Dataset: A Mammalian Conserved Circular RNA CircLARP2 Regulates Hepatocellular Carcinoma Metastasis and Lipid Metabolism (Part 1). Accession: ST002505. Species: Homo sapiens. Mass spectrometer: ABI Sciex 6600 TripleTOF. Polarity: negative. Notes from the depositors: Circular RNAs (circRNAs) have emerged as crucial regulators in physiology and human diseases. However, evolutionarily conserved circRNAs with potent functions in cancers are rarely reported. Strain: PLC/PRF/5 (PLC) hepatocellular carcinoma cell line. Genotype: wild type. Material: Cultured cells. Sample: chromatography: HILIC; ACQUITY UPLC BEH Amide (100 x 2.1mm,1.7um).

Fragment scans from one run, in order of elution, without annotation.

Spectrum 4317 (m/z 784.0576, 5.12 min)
dominant (over 50%): m/z 396.024; 478.023; 560.031
major (20 to 50%): m/z 210.040; 292.040; 314.021; 374.040; 456.048; 642.025
minor (5 to 20%): m/z 128.035; 141.017; 479.031; 538.048; 561.039
trace (up to 5%): m/z 210.002; 223.022; 232.014; 293.001; 305.023; 315.028; 375.044; 387.035; 394.780; 396.989; 397.031; 442.063; 476.522; 478.997; 560.989; 724.015; 724.026

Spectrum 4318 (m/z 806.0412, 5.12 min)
dominant (over 50%): m/z 396.026; 478.026; 560.028
major (20 to 50%): m/z 314.031
minor (5 to 20%): m/z 210.044; 292.035; 374.035; 456.048; 642.028
trace (up to 5%): m/z 128.034; 141.012; 223.015; 232.014; 305.025; 313.038; 315.018; 387.029; 396.978; 397.020; 397.037; 469.015; 476.531; 479.013; 538.048; 560.972; 561.009; 561.036; 643.022; 724.041

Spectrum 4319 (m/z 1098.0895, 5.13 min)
dominant (over 50%): m/z 688.074; 770.088
major (20 to 50%): m/z 387.029; 551.036; 606.067; 633.031; 715.037; 852.094; 934.087
minor (5 to 20%): m/z 305.020; 314.021; 396.021; 442.066; 469.021; 478.029; 524.063; 560.021; 560.041; 771.083; 797.038; 797.062; 879.060; 1016.075; 1016.115
trace (up to 5%): m/z 141.019; 223.017; 360.064; 525.077; 607.081; 642.032; 797.010; 815.005; 853.083; 879.018; 979.033; 1043.036

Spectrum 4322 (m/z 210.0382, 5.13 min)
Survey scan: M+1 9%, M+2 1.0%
dominant (over 50%): m/z 128.037

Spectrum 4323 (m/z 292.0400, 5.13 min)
dominant (over 50%): m/z 128.035
trace (up to 5%): m/z 127.643

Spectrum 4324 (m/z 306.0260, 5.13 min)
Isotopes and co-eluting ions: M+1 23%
dominant (over 50%): m/z 59.014
major (20 to 50%): m/z 60.017
minor (5 to 20%): m/z 128.037; 141.017; 142.022

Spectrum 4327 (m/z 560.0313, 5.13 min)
dominant (over 50%): m/z 141.017
major (20 to 50%): m/z 223.019; 314.021
minor (5 to 20%): m/z 232.020; 305.018
trace (up to 5%): m/z 59.014; 387.015; 396.026

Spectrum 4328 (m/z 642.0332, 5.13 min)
dominant (over 50%): m/z 314.018
major (20 to 50%): m/z 232.020; 396.021
minor (5 to 20%): m/z 478.023
trace (up to 5%): m/z 315.022

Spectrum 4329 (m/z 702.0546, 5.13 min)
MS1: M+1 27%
dominant (over 50%): m/z 210.036; 314.021; 396.021; 478.023
major (20 to 50%): m/z 292.039; 374.040
minor (5 to 20%): m/z 128.034; 141.017; 232.025; 305.018; 456.048; 560.027
trace (up to 5%): m/z 223.021; 293.044; 314.983; 315.025; 387.015; 396.986; 397.022; 478.975; 479.034; 538.051

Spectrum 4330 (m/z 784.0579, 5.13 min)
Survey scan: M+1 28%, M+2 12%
dominant (over 50%): m/z 396.021; 478.026; 560.027
major (20 to 50%): m/z 210.036; 292.039; 314.021; 374.043; 456.039
minor (5 to 20%): m/z 305.020; 538.038; 642.035
trace (up to 5%): m/z 128.035; 141.017; 211.035; 223.015; 232.020; 315.025; 375.046; 387.024; 396.980; 397.025; 457.042; 469.021; 478.975; 479.040; 560.969; 561.002; 620.042

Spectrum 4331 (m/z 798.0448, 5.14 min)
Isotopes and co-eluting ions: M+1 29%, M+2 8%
dominant (over 50%): m/z 305.020; 306.022; 387.021; 388.028
major (20 to 50%): m/z 141.016; 469.024; 470.026
minor (5 to 20%): m/z 142.022; 223.019; 224.021; 551.032; 552.029
trace (up to 5%): m/z 59.013; 210.036; 292.035; 307.028; 314.021; 374.040; 389.030; 396.021; 456.042; 471.022; 478.032; 553.026; 560.024; 633.031; 634.028

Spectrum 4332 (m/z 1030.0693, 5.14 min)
dominant (over 50%): m/z 642.028; 724.030; 806.036
major (20 to 50%): m/z 305.020; 306.022; 387.024; 388.028; 560.034; 888.035
minor (5 to 20%): m/z 141.021; 223.023; 469.018; 470.023; 478.020; 633.027; 702.039; 807.038; 970.040
trace (up to 5%): m/z 142.017; 224.023; 307.026; 389.025; 396.015; 456.045; 471.022; 538.042; 551.019; 552.026; 620.056; 643.018; 715.029; 725.032; 797.026; 797.061; 806.978; 889.019

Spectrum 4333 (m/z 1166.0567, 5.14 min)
dominant (over 50%): m/z 305.025; 387.021; 469.027; 551.023; 633.034; 715.029; 797.034; 879.051; 961.054; 1043.040
major (20 to 50%): m/z 1125.051
minor (5 to 20%): m/z 141.017; 223.019; 388.025; 478.032; 552.026; 552.059; 560.027; 634.028; 642.039; 716.040; 724.030; 798.026; 806.028; 806.060; 879.109; 880.038; 888.022; 888.064; 962.061; 1044.039; 1126.036
trace (up to 5%): m/z 306.022; 396.021; 470.023; 702.051

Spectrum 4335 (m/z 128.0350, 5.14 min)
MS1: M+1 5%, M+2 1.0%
dominant (over 50%): m/z 45.999; 54.036; 82.040; 128.034

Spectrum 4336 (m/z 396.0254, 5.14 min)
dominant (over 50%): m/z 150.018; 232.020
trace (up to 5%): m/z 232.978; 233.021

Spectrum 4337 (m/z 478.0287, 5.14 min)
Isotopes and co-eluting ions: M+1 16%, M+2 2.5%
dominant (over 50%): m/z 232.020
minor (5 to 20%): m/z 150.020; 314.023
trace (up to 5%): m/z 232.978; 233.014; 233.023

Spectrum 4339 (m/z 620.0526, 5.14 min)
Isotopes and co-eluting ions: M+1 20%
dominant (over 50%): m/z 210.038; 314.023
minor (5 to 20%): m/z 128.034; 232.018; 292.042; 374.040; 396.023
trace (up to 5%): m/z 141.017; 211.043; 223.019; 305.020; 315.025; 396.983; 478.023

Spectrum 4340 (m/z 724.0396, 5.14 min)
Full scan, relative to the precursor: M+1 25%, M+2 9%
dominant (over 50%): m/z 314.021; 396.021; 478.029
major (20 to 50%): m/z 210.038
minor (5 to 20%): m/z 232.018; 292.035; 374.043; 560.017
trace (up to 5%): m/z 128.037; 141.017; 305.010; 313.048; 314.995; 315.030; 394.786; 396.992; 397.017; 478.994; 479.040

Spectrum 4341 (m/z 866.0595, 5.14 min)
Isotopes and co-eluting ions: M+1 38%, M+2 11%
dominant (over 50%): m/z 478.029; 560.027; 642.028
major (20 to 50%): m/z 396.026; 724.041
minor (5 to 20%): m/z 210.042; 314.023; 374.037; 456.045; 538.055; 561.035
trace (up to 5%): m/z 128.034; 141.016; 232.020; 292.039; 305.020; 387.026; 469.033; 479.040; 551.029; 560.995; 620.049; 633.027; 643.004; 643.043; 725.047; 806.040

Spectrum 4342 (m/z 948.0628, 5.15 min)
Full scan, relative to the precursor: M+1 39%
dominant (over 50%): m/z 560.031; 642.031; 724.034
major (20 to 50%): m/z 478.020
minor (5 to 20%): m/z 314.018; 374.037; 396.018; 456.036; 538.042; 620.045; 643.029; 806.036; 888.039
trace (up to 5%): m/z 128.032; 141.016; 210.034; 223.017; 292.047; 305.025; 387.021; 469.039; 479.028; 537.989; 551.023; 561.032; 619.014; 633.023; 640.014; 702.051; 702.077; 725.043; 784.083; 807.038; 807.074; 887.984; 889.023

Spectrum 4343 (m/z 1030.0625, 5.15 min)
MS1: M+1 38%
dominant (over 50%): m/z 642.024; 724.037; 806.028
major (20 to 50%): m/z 560.037; 888.047
minor (5 to 20%): m/z 478.026; 538.038; 702.043; 970.027
trace (up to 5%): m/z 314.028; 374.040; 387.026; 396.026; 456.039; 469.009; 469.024; 537.999; 551.023; 552.029; 561.032; 620.042; 633.016; 642.997; 643.054; 715.033; 725.024; 784.040; 803.477; 807.034; 866.055; 888.998; 889.023; 889.069; 971.021; 971.060

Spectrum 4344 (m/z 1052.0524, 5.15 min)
dominant (over 50%): m/z 724.037; 806.024
major (20 to 50%): m/z 560.017; 642.031; 888.031
minor (5 to 20%): m/z 478.032; 725.040; 970.031
trace (up to 5%): m/z 305.023; 314.021; 387.024; 387.049; 396.023; 456.036; 456.057; 469.018; 470.017; 478.063; 551.009; 551.029; 552.042; 561.015; 620.031; 633.052; 640.028; 642.972; 643.025; 643.047; 702.039; 715.003; 715.033; 716.021; 725.002; 807.034; 879.059; 889.048

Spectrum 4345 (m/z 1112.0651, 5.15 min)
dominant (over 50%): m/z 724.034; 888.035
major (20 to 50%): m/z 806.028; 970.031; 1052.045
minor (5 to 20%): m/z 560.027; 642.031; 889.019
trace (up to 5%): m/z 210.036; 223.036; 305.013; 374.054; 387.021; 396.026; 396.043; 456.039; 469.027; 478.016; 478.041; 551.016; 620.049; 633.016; 702.047; 715.037; 725.028; 725.043; 784.008; 784.052; 797.030; 807.034; 866.047; 948.022; 948.061; 971.025; 971.042; 1053.052

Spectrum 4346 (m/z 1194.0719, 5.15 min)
dominant (over 50%): m/z 970.040
major (20 to 50%): m/z 806.032; 888.031; 1052.040; 1134.033
minor (5 to 20%): m/z 642.031; 724.030; 971.042
trace (up to 5%): m/z 305.015; 314.018; 387.007; 396.018; 396.035; 469.024; 478.023; 538.051; 551.019; 560.021; 633.006; 633.034; 633.066; 701.987; 702.047; 702.069; 715.018; 725.032; 784.016; 797.030; 807.026; 807.058; 864.997; 866.047; 889.040; 948.048; 1030.061; 1135.046

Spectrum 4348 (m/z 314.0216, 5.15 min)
dominant (over 50%): m/z 150.018
minor (5 to 20%): m/z 232.024

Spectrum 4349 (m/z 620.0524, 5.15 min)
dominant (over 50%): m/z 210.036; 314.020
minor (5 to 20%): m/z 128.035; 232.018; 292.039; 374.042; 396.017
trace (up to 5%): m/z 141.017; 150.020; 211.041; 223.015; 305.022; 315.024; 456.038; 478.031

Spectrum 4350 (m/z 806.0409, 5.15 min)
dominant (over 50%): m/z 210.038; 396.026; 478.025; 560.030
major (20 to 50%): m/z 314.018
minor (5 to 20%): m/z 232.020; 292.046; 374.045; 642.030
trace (up to 5%): m/z 128.037; 141.014; 150.018; 211.051; 223.013; 305.029; 307.030; 315.022; 387.015; 389.027; 396.974; 397.013; 469.029; 479.030; 552.031; 561.011; 561.041; 724.036

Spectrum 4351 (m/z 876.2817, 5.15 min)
dominant (over 50%): m/z 478.022
major (20 to 50%): m/z 314.028; 396.009; 560.023
minor (5 to 20%): m/z 210.038; 223.021; 232.022; 292.032; 305.015; 315.024; 387.018; 396.040; 410.976; 477.997; 479.012; 493.984; 548.031; 552.031; 561.025; 569.034; 626.999; 630.945; 631.023; 642.023; 642.048; 651.970; 652.009; 712.055; 734.033; 794.013; 794.044

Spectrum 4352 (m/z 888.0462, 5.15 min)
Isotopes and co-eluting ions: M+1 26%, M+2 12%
dominant (over 50%): m/z 478.028; 560.026; 642.027
major (20 to 50%): m/z 396.012; 724.032
minor (5 to 20%): m/z 314.018
trace (up to 5%): m/z 141.014; 232.016; 305.015; 387.020; 389.024; 397.022; 469.026; 479.009; 479.046; 558.275; 560.988; 561.028; 643.028; 643.049; 725.008; 725.038; 805.995; 806.039

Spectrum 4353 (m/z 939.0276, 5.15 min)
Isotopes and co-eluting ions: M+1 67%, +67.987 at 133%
dominant (over 50%): m/z 478.025; 560.030
major (20 to 50%): m/z 314.030; 396.028; 446.980; 528.976; 642.009; 642.034; 724.032
minor (5 to 20%): m/z 305.022; 314.003; 364.978; 364.994; 387.020; 469.017; 528.992; 530.043; 551.015; 551.042; 560.070; 561.025; 610.970; 611.002; 612.061; 633.019; 641.984; 693.002; 694.046; 712.037; 724.002; 776.056; 796.985; 797.017; 806.051; 858.046

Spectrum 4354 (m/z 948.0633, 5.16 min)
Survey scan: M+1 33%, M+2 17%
dominant (over 50%): m/z 560.026; 642.034; 724.029
major (20 to 50%): m/z 478.022; 806.019
minor (5 to 20%): m/z 396.026; 456.047; 469.020; 538.047; 620.041; 702.057; 725.038; 888.029
trace (up to 5%): m/z 141.020; 210.038; 223.017; 292.037; 305.020; 314.008; 314.023; 373.999; 374.048; 387.031; 456.011; 538.005; 551.025; 561.034; 561.058; 620.009; 633.019; 643.017; 702.012; 702.090; 715.036; 721.735; 807.021

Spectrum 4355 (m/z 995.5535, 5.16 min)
dominant (over 50%): m/z 387.018; 551.028; 560.033; 633.033; 642.045; 724.048
major (20 to 50%): m/z 305.025; 396.017; 469.020; 478.025; 715.021; 806.047; 888.046; 970.030
minor (5 to 20%): m/z 141.015; 210.038; 223.015; 314.025; 374.045; 456.038; 470.028; 538.031; 538.054; 620.044; 643.042; 702.038; 702.064; 725.031; 797.025; 798.032; 806.003; 807.005; 879.012; 879.045; 888.013; 961.057

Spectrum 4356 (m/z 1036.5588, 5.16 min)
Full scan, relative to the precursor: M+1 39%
dominant (over 50%): m/z 387.018; 469.026; 551.032; 633.030; 715.017; 724.029; 888.046
major (20 to 50%): m/z 305.022; 560.020; 560.040; 627.016; 642.027; 797.040; 806.027; 879.020; 970.021
minor (5 to 20%): m/z 141.017; 223.019; 314.023; 374.045; 388.030; 478.031; 538.054; 544.999; 561.028; 620.048; 634.055; 643.046; 708.992; 709.021; 716.017; 807.029; 879.045; 879.079; 961.018; 969.990

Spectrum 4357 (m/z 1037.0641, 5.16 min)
dominant (over 50%): m/z 305.017; 387.026; 469.033; 551.032; 633.019; 633.033; 642.038; 709.010; 715.024; 724.032; 797.021; 806.055; 888.033; 889.051
major (20 to 50%): m/z 141.017; 210.044; 223.017; 306.017; 314.023; 470.022; 478.016; 560.040; 627.006; 714.987; 716.047; 723.995; 724.063; 724.982; 725.038; 790.998; 807.021; 879.041; 888.004; 961.027; 961.057; 970.034

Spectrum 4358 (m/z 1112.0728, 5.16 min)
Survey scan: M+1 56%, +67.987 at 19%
dominant (over 50%): m/z 888.033
major (20 to 50%): m/z 724.044; 806.031; 970.034; 1052.025
minor (5 to 20%): m/z 560.026; 642.034; 889.051
trace (up to 5%): m/z 141.017; 305.022; 374.031; 387.020; 396.020; 469.014; 478.028; 478.047; 551.012; 551.038; 620.006; 620.041; 633.015; 702.042; 702.064; 715.005; 715.032; 716.054; 784.007; 784.058; 807.033; 866.029; 866.062; 888.984; 969.964; 971.041; 1053.005; 1053.050

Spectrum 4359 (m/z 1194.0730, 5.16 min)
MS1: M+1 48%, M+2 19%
dominant (over 50%): m/z 970.039
major (20 to 50%): m/z 806.031; 888.059; 1052.029; 1134.036
minor (5 to 20%): m/z 642.034; 724.029; 971.041
trace (up to 5%): m/z 305.017; 374.039; 387.023; 469.026; 478.025; 551.032; 560.023; 620.041; 633.019; 633.051; 702.020; 702.053; 715.054; 784.019; 797.048; 798.036; 807.013; 807.041; 866.029; 866.058; 879.041; 889.039; 948.042; 971.006; 971.081; 1053.023; 1053.050; 1135.073

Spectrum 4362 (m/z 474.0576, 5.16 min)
dominant (over 50%): m/z 146.045
major (20 to 50%): m/z 228.050
minor (5 to 20%): m/z 116.035; 250.027
trace (up to 5%): m/z 59.017; 72.046; 74.024; 84.046; 98.023; 104.027; 141.020; 147.054; 220.020; 229.048; 302.021; 332.032

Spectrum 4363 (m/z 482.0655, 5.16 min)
dominant (over 50%): m/z 146.045
major (20 to 50%): m/z 141.015; 228.050
minor (5 to 20%): m/z 107.016; 128.033; 236.061
trace (up to 5%): m/z 147.051; 155.023; 220.007; 246.983; 248.984; 328.977; 330.996; 340.048

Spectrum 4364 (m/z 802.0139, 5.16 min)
dominant (over 50%): m/z 228.045; 305.017; 310.049; 392.051; 414.038; 474.058; 496.041
major (20 to 50%): m/z 223.017; 387.020; 556.050; 578.056; 660.039
minor (5 to 20%): m/z 141.015; 146.047; 155.033; 236.059; 250.027; 304.990; 306.029; 307.025; 309.038; 311.054; 332.030; 332.048; 384.021; 389.008; 389.041; 393.050; 413.990; 466.019; 469.036; 548.014; 556.093; 638.077; 660.010; 660.071

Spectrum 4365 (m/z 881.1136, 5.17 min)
dominant (over 50%): m/z 387.023; 389.030; 471.025; 553.026
major (20 to 50%): m/z 305.017; 306.024; 388.027; 469.017; 470.028; 551.028; 552.028; 635.036
minor (5 to 20%): m/z 141.017; 223.021; 307.025; 633.022; 634.030; 717.032
trace (up to 5%): m/z 59.013; 142.020; 143.016; 224.025; 225.023; 228.047; 308.023; 310.036; 310.051; 390.025; 392.048; 472.032; 496.028; 554.014; 578.032; 636.031; 715.043; 716.032
